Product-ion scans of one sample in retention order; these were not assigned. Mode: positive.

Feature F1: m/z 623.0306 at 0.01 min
**Minor** 125.9906,269.9432,331.9561,353.9589,413.9767,455.9996,457.9938,475.9931,477.0053
**Intermediate** 289.9385,393.9699,395.9703,415.9723,477.9919,541.0053
**Dominant** 540.0059,558.0156,623.0327

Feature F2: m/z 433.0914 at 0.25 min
**Minor** 136.0772,204.0545
**Intermediate** 366.1021
**Dominant** 185.0412,203.0524,365.1044

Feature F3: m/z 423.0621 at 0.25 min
**Intermediate** 185.0409,366.1077
**Dominant** 203.0513,365.1043

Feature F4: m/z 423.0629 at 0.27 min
**Minor** 204.0563,210.0539
**Intermediate** 185.0427,366.1102
**Dominant** 203.0528,365.1040

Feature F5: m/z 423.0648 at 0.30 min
**Minor** 110.0702,129.1014,204.0565,205.0527,366.1068
**Intermediate** 185.0422
**Dominant** 203.0519,365.1053

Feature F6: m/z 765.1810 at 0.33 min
**Minor** 424.0731,425.0613
**Intermediate** 366.1103,423.0612
**Dominant** 365.1045

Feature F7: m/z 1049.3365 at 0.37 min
**Minor** 367.1143,923.0098
**Intermediate** 366.1088
**Dominant** 365.1049,922.0089

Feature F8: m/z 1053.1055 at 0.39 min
**Minor** 366.1113
**Intermediate** 365.1034,923.0117
**Dominant** 922.0076

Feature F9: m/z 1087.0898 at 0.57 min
**Intermediate** 166.0875,923.0104
**Dominant** 922.0091

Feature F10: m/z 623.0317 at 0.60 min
**Intermediate** 351.9708,393.9723,413.9846,415.9731,455.9910,541.0012
**Dominant** 476.0047,477.9908,540.0024,558.0154,623.0361

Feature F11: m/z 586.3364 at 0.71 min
**Minor** 155.0818,214.1637,252.1320,300.1929,323.2065,344.1811,351.2019,401.2010,481.2619,536.8031,577.3332
**Intermediate** 185.1648,213.1592,437.2481,480.7616
**Dominant** 436.7443,480.2610,586.3353

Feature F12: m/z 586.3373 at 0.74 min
**Minor** 127.0849,147.1152,155.0819,186.1665,300.1943,344.1773,358.1705,471.2463,471.7620,480.7626,481.2644,577.3369
**Intermediate** 185.1648,213.1595,437.2477,480.2589
**Dominant** 436.7444,586.3356

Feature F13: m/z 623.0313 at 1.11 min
**Minor** 290.9307,292.9196,331.9513,395.9661,413.9740,457.9890,478.9816,494.0002,496.0021
**Intermediate** 393.9704,415.9703,455.9935,475.9922,541.0096
**Dominant** 477.9873,540.0043,558.0165,623.0294

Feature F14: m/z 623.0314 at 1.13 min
**Minor** 245.9381,246.9192,289.9469,349.9592,395.9620,457.9840,475.9922,478.9889,540.9982
**Intermediate** 393.9668,413.9746,415.9721,455.9951,558.0216,559.0225
**Dominant** 477.9895,540.0081,623.0306

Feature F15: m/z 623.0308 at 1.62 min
**Minor** 248.9141,271.9315,291.9348,333.9426,349.9671,352.9436,476.9983,478.9910
**Intermediate** 393.9707,413.9836,415.9734,455.9864,475.9962,477.9886,541.0020
**Dominant** 540.0056,558.0178,623.0315

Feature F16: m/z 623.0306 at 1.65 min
**Minor** 204.9702,285.9512,290.9245,291.9373,316.9463,331.9594,351.9572,413.9794,457.9849,541.0046
**Intermediate** 393.9714,415.9687,455.9864,475.9909,558.0136
**Dominant** 477.9924,540.0077,623.0303

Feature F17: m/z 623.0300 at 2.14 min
**Minor** 289.9420,290.9267,333.9485,334.9305,351.9613,394.9562,413.9802,457.9811,495.9928
**Intermediate** 331.9526,393.9725,415.9668,455.9881,475.9994,477.9920,558.0180
**Dominant** 540.0039,623.0293

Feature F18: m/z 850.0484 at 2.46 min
**Minor** 253.0326,276.0390,289.9264,368.8841,501.2101,543.1930,549.6843,622.0270,627.5645,658.5428,680.6167,683.5735,761.5394,770.7327,808.1014
**Intermediate** 809.0019,850.0524
**Dominant** 808.0058

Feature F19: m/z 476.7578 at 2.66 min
**Intermediate** 84.0793,129.1013,220.1062,227.1075,240.1324,245.0751,350.2198,358.1569
**Dominant** 147.1147,166.0591,209.1372,237.1342,251.1534,258.1453,276.1591,427.2159,427.7256,476.7561

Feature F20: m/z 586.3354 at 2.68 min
**Minor** 129.1020,147.1104,186.1643,214.1606,244.1246,481.2630,536.7908,537.2993,577.3325,583.3132
**Intermediate** 213.1603,300.1921,436.7434,437.2440,480.7632
**Dominant** 185.1647,480.2584,586.3348

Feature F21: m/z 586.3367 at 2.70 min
**Minor** 116.0698,185.0971,229.1563,300.1882,437.2431,437.7480,471.2624,481.2646,481.7588,536.8099,542.6089,577.3265
**Intermediate** 185.1658,436.7404,480.7592
**Dominant** 213.1595,480.2603,586.3367

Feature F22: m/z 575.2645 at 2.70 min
**Minor** 254.1526,326.1326,329.1497,575.2584
**Intermediate** 127.0854,169.0956,185.1262,214.1178,217.0802,225.0898,229.1192,229.1552,245.0766,280.1247,284.1236,312.1162,344.1385
**Dominant** 186.1232

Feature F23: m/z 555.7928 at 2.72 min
**Minor** 120.0831,235.1214,277.1203,331.1095,404.2509,461.7395,533.2856
**Intermediate** 110.0693,129.1018,240.1288,290.1604,352.1992,457.1816,488.2481,546.7868
**Dominant** 223.1524,251.1495,555.7922

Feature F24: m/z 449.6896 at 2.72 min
**Intermediate** 104.0530,133.0626,157.1020,187.1058,192.0721,203.1081,210.0983,227.1147,228.1127,383.2061,411.2001,417.2343
**Dominant** 110.0701,181.1100,201.1251,209.1040,230.1125,308.1740

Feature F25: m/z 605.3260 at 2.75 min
**Minor** 129.1010,215.1337,433.2509,452.2701,533.2762,537.7801,547.7781,555.7933,603.3517
**Intermediate** 166.0594,220.1053,350.2171,451.2664,538.2812,556.2977,596.3206
**Dominant** 237.1335,605.3254

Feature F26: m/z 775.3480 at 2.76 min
**Minor** 249.1167,270.1166,287.1358,304.1376,314.1303,403.1744,428.2197,438.1901,454.1932,490.2031,498.2252,703.8857,739.3161,775.3558
**Intermediate** 213.0878,303.1389,456.2097
**Dominant** 302.1327

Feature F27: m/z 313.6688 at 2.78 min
**Intermediate** 86.0943,129.0622,130.1031,140.0832,141.0644,149.0635,167.0683,167.0923,181.1115,197.1221,200.0476,209.1029,212.1001,230.1122,266.1604
**Dominant** 110.0713,129.1005,156.0760

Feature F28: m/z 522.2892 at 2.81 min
**Minor** 315.1591,371.1642,407.7124
**Intermediate** 129.0997,185.0917,201.1241,214.1609,244.1305,373.1979,412.2184,416.7143,461.2711,513.2761
**Dominant** 185.1652,213.1593,300.1909,372.6953,416.2137

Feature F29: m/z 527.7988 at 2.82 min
**Intermediate** 116.0679,129.1042,143.1197,182.0750,189.0925,215.1361,228.1318,249.1254,293.1168,364.1468,384.2245,424.7660,433.7513,434.2512,496.2767,526.2980
**Dominant** 270.1409,527.7963

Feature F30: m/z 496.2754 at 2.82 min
**Intermediate** 86.0975,120.0817,175.0722,203.0642,251.1498,322.1939,366.1754,451.2672,457.9165,479.2733,479.7697,482.2837
**Dominant** 110.0713,209.1005,215.1395,424.9012,425.2343,496.2752

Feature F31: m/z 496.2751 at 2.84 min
**Intermediate** 110.0717,157.0614,175.0729,181.1085,187.1078,203.0683,424.8909,425.2262,428.9292,453.2037,457.2426,479.2742,479.7727,490.2669
**Dominant** 209.1027,215.1386,251.1510,496.2733

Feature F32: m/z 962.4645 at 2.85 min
**Minor** 203.0987,230.1184,331.1738,344.1628,367.1502,495.7695,613.2297,679.3508,686.8647,720.2911,743.9155,770.8533,788.3721,793.3099,852.4130,959.4860,959.9144
**Dominant** 962.4597

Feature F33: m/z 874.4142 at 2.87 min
**Minor** 213.0847,244.1285,355.1603,383.1849,438.2000,472.2052,474.2165,553.2577,757.3411,757.3807,838.3913
**Intermediate** 284.1209,402.2079,403.2062,456.2135,502.2488
**Dominant** 401.2030,874.4100

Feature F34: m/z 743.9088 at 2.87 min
**Minor** 155.0861,274.0915,298.1437,312.1770,509.1554,572.7679,620.2829,626.3507,626.8361,636.8498,637.3406,643.3821,646.3092,683.4766,719.3549,741.3714,742.3532
**Dominant** 743.9061

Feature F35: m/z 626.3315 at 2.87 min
**Minor** 120.0767,157.0785,203.1003,243.1423,319.1375,427.1877,501.2879,584.2933,622.0246,622.9261
**Intermediate** 156.0773,228.1346,440.2231,617.8221,623.0267,624.2953,624.7972
**Dominant** 626.3330

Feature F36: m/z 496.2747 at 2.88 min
**Intermediate** 129.1037,175.0717,181.1081,203.0651,234.1250,251.1510,366.1797,425.2246,453.2123,479.7707,484.2868
**Dominant** 110.0703,157.0607,209.1021,215.1384,424.8946,479.2730,496.2743

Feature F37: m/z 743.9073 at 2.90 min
**Minor** 215.1395,331.1877,484.2575,489.1631,586.3354,605.3399,624.3119,636.8463,637.3391,643.4199,644.3680,665.8684,668.2768,676.9175,696.8206,741.3148,741.3726
**Dominant** 743.9097

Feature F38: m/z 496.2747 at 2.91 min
**Minor** 181.1100,322.1880,479.7729
**Intermediate** 157.0597,175.0699,203.0668,209.1030,251.1487,366.1771,425.2305,428.9193,453.2065,479.2679,484.2860
**Dominant** 110.0712,215.1379,424.8973,496.2740

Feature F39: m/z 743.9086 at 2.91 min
**Minor** 440.2528,453.2111,496.2668,524.2416,525.2486,605.3365,616.8047,624.2921,625.2979,636.8376,637.3553,637.8597,638.3506,643.4045,664.0706,741.3919,742.3716
**Dominant** 743.9053

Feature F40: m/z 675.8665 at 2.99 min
**Minor** 156.0775,171.1110,203.1085,228.1364,229.1345,353.2118,423.2625,484.2340,512.7740,541.2893,566.2076,584.2701,591.3099,626.3354,667.8538
**Intermediate** 299.2100,674.3395
**Dominant** 675.8690

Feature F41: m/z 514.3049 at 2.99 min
**Minor** 432.2662,440.7707
**Intermediate** 110.0722,120.0818,129.1039,166.0619,181.1095,192.0738,237.1280,382.2465,414.2482,431.7676,478.7908,496.7886,497.2882
**Dominant** 166.0862,209.1013,514.3049

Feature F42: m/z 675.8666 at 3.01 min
**Minor** 171.1128,200.1430,228.1331,272.1567,299.2034,327.2001,353.2183,428.2138,447.2357,454.2009,583.3219,598.8287,626.3349,667.3429
**Intermediate** 156.0768,590.8088,674.3414
**Dominant** 675.8655

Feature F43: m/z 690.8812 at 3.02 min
**Intermediate** 243.1086,471.2415,531.3021,533.7178,597.3226,609.3080,627.3192,632.3323,665.8376,670.8485,673.3481,682.8661,687.3842,687.8627,687.9888,689.3419
**Dominant** 688.3860,690.8780

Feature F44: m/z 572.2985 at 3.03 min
**Minor** 173.1305,230.1098,292.1417,451.2220,512.7568
**Intermediate** 129.1037,203.1040,231.0954,245.0781,416.1936,442.2242,456.2035,456.7115,464.7199,490.2845,553.2444
**Dominant** 229.1546,291.1399

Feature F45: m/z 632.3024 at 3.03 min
**Minor** 187.1112,231.1013,285.1289,359.1189,430.1538,630.3362
**Intermediate** 101.0741,129.1030,335.1714,337.1841,363.1654,391.1976,448.2519,476.2472,569.2789,586.2548
**Dominant** 203.1033,266.1116

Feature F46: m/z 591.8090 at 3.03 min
**Minor** 171.1120,229.1235,273.0700
**Intermediate** 129.1039,187.1090,203.1012,215.1347,231.0634,243.1342,345.1753,350.1176,355.1618,388.0919,406.7294,489.2677,490.7782,491.2843
**Dominant** 591.8087

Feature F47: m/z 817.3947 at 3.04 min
**Minor** 201.1161,213.0854,316.1601,417.2076,512.2365,520.2404,570.2272,592.3170,609.3210,799.3995
**Intermediate** 284.1245,399.1861,402.2021,403.1853,502.2563,700.3110,817.3992
**Dominant** 401.2017

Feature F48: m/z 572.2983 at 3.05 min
**Minor** 203.1046,227.1072,286.1342,499.2522,508.2631
**Intermediate** 129.1023,216.1360,230.1621,231.0966,245.0729,337.6928,442.2254,456.2071,465.2209,507.2630,572.3022
**Dominant** 229.1560,464.7195

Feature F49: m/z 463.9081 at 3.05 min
**Intermediate** 120.0796,129.1037,171.1123,187.1448,201.1223,207.1088,227.1048,243.1278,244.0890,247.0741,257.1353,267.1122,292.1280,352.1982,354.1701,454.2435
**Dominant** 110.0706,215.1384

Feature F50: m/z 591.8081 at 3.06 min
**Minor** 129.1028,136.0731,159.0918,215.1388,229.1500,286.1421,345.1766,355.1644,374.2315,405.7337,459.2126,489.2628,491.2766
**Intermediate** 147.1111,260.0851,388.0971,490.7819
**Dominant** 591.8074

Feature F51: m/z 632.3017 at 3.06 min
**Intermediate** 129.1013,204.1046,215.1388,230.1196,243.1319,266.1095,336.1704,430.1318,431.1461,476.2450,482.2193,586.2608,613.3427,630.3784
**Dominant** 203.1008,259.0908,448.2520,609.3241

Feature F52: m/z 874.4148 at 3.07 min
**Minor** 284.1253,343.1252,438.1964,502.2512,757.3358,758.3398,838.3927,856.3974
**Intermediate** 402.2029,456.2083
**Dominant** 401.2021,874.4132

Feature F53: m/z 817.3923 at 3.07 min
**Minor** 171.0734,201.1213,213.0926,298.1329,302.1326,371.1917,425.2079,442.1920,682.2964,700.3016
**Intermediate** 284.1270,383.1866,399.1860,402.2043,403.1790,502.2422,817.3868
**Dominant** 401.2028

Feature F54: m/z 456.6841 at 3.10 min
**Intermediate** 84.0816,110.0695,120.0822,209.1043,209.1430,215.1386,229.1508,237.1333,244.1293,260.1934,327.1328,363.1308,370.6610,407.1480,434.6688,435.1754
**Dominant** 129.1018,456.6836

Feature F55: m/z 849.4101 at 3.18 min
**Minor** 129.1037,204.0845,285.1289,453.8167,474.2131,503.2526,553.2638,639.3060,661.2928,662.3026,700.3108,831.4074,847.4069
**Intermediate** 348.1700,401.2018,502.2457,808.0047
**Dominant** 849.4073

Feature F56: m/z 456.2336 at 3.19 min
**Intermediate** 136.0784,181.1111,210.1058,216.1431,229.1558,249.1179,285.1355,328.1508,379.1861,384.8586
**Dominant** 110.0718,120.0799,192.0780,209.1031,215.1389,312.1916,346.1606,407.1510

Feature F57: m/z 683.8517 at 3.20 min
**Intermediate** 201.1182,215.1375,277.1566,286.1722,313.1949,446.2181,557.3064,579.7908,588.2919,633.5728,639.3295,667.3152,681.8429
**Dominant** 209.1031,312.1903,674.3729,675.3607,681.9879

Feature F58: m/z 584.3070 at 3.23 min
**Dominant** 86.0985,129.1002,159.0789,161.0911,187.1086,229.1525,271.1411,287.1119,322.1863,338.2095,355.1301,422.8785,423.2154,516.2632,530.6012,576.2636,582.2734,582.3240

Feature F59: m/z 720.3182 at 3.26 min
**Intermediate** 199.1083,230.0830,231.0937,246.0783,263.1044,280.1261,341.1451,345.1924,359.1588,441.1980,488.2038,489.1953,507.2322,556.2341,720.3121
**Dominant** 227.1041,342.1291,506.2230

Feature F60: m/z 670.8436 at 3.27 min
**Intermediate** 129.0988,130.1085,215.1369,230.1159,261.1040,344.1436,355.1655,415.2457,472.2398,485.2744,525.2461,550.2073,611.3101,620.2471,636.3282,662.3258,668.3262
**Dominant** 670.8483

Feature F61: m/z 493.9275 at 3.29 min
**Intermediate** 129.1030,185.1275,209.1039,216.1389,223.1541,251.1521,322.1854,407.8704,422.8795,431.2500,437.7324,459.2433,483.7342
**Dominant** 110.0715,120.0800,187.1069,215.1386,312.1910

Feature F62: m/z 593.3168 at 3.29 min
**Intermediate** 187.1080,201.1218,209.1078,393.2578,449.9000,482.2571,488.2530,488.5916
**Dominant** 185.1655,200.1013,201.0875,213.1596,218.1111,294.1824,455.9125,456.2438,487.9283,591.8096

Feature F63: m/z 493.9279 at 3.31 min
**Intermediate** 86.0947,110.0734,188.1117,201.1289,209.1049,223.1523,231.1163,263.1378,285.1330,295.1634,298.1381,312.1912,422.8849,484.2318
**Dominant** 120.0805,187.1076,215.1394,251.1485

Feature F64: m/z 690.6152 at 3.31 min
**Intermediate** 129.1033,227.1105,241.0909,243.1310,325.1883,511.2608,529.2294,592.9875,612.3247,622.0262,679.0239,687.8259,688.3154,688.3572,688.4973
**Dominant** 156.0747,312.1924,690.6202

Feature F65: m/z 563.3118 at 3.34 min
**Intermediate** 110.0721,136.0749,157.1408,213.1593,229.1487,243.1334,255.1472,326.1807,489.2798,496.2835,551.6563
**Dominant** 120.0792,185.1635,195.0893,215.1402,312.1958,539.8037,563.3090

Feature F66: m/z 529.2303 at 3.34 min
**Minor** 121.0861,312.1896
**Intermediate** 102.0523,129.1009,185.1632,186.0892,207.1115,209.0998,250.1246,253.1235,257.1378,285.1342,328.1518
**Dominant** 110.0732,120.0807,166.0863,215.1400,249.1207

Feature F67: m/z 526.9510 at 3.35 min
**Intermediate** 110.0722,207.1113,209.1032,213.1589,216.1397,278.1196,313.1930,322.1839,346.1527,364.1475,526.9543
**Dominant** 120.0813,185.1657,215.1384,249.1227,253.1184,277.1185,312.1917

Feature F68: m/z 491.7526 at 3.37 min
**Minor** 110.0717,169.0958,188.1104,215.1406,252.1525,417.2152,419.2395,445.2057
**Intermediate** 120.0806,251.1507,298.1388
**Dominant** 187.1080,223.1549

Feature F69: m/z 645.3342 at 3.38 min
**Minor** 110.0722,138.0637,203.1027,215.1360,224.1553,520.2640,520.7634,546.2533,576.7972,595.3259,600.8163
**Intermediate** 227.1139,252.1535,494.2721
**Dominant** 223.1557,251.1493,645.3347

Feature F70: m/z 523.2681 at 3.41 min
**Intermediate** 344.1448,435.2031
**Dominant** 118.0883,136.0766,159.0907,170.0621,217.0820,229.1192,245.0759,247.1255,355.1795,391.6922,456.2172,464.7307,471.2681,514.7538,515.2563,523.2639

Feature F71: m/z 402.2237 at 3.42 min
**Intermediate** 86.0980,110.0717,120.0815,130.0648,136.0614,174.1299,185.1051,186.1258,187.1143,194.1345,201.1210,203.1006,229.1218,229.1581,237.1305,373.2238
**Dominant** 173.1290,254.1597

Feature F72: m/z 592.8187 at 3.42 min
**Intermediate** 185.1637,193.1000,215.1382,322.1503,350.1339,455.9011,456.2406,488.2605,531.2050,536.2738,591.2944
**Dominant** 136.0770,182.0823,239.1032,340.1594,421.2201,439.2254,487.9238

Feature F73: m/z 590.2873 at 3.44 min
**Intermediate** 102.0556,132.1029,165.0534,215.1360,246.1815,263.1339,265.1221,322.1507,325.1850,340.1614,350.1321,421.2227
**Dominant** 136.0753,182.0813,193.0984,239.1024,293.1126,439.2285

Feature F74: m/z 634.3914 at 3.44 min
**Intermediate** 84.0807,120.0796,129.1026,195.0706,201.1238,205.0984,215.1420,237.1180,241.0882,242.1487,279.1295,294.1458,323.2366,341.2536,353.1495,441.3155,469.3101
**Dominant** 634.3886

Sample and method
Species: Homo sapiens
MS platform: maXis
Method: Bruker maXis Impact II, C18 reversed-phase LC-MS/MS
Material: sputum
Extract: ethyl acetate and methanol
Clinical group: cystic fibrosis
Title: Longitudinal CF Sputum Samples
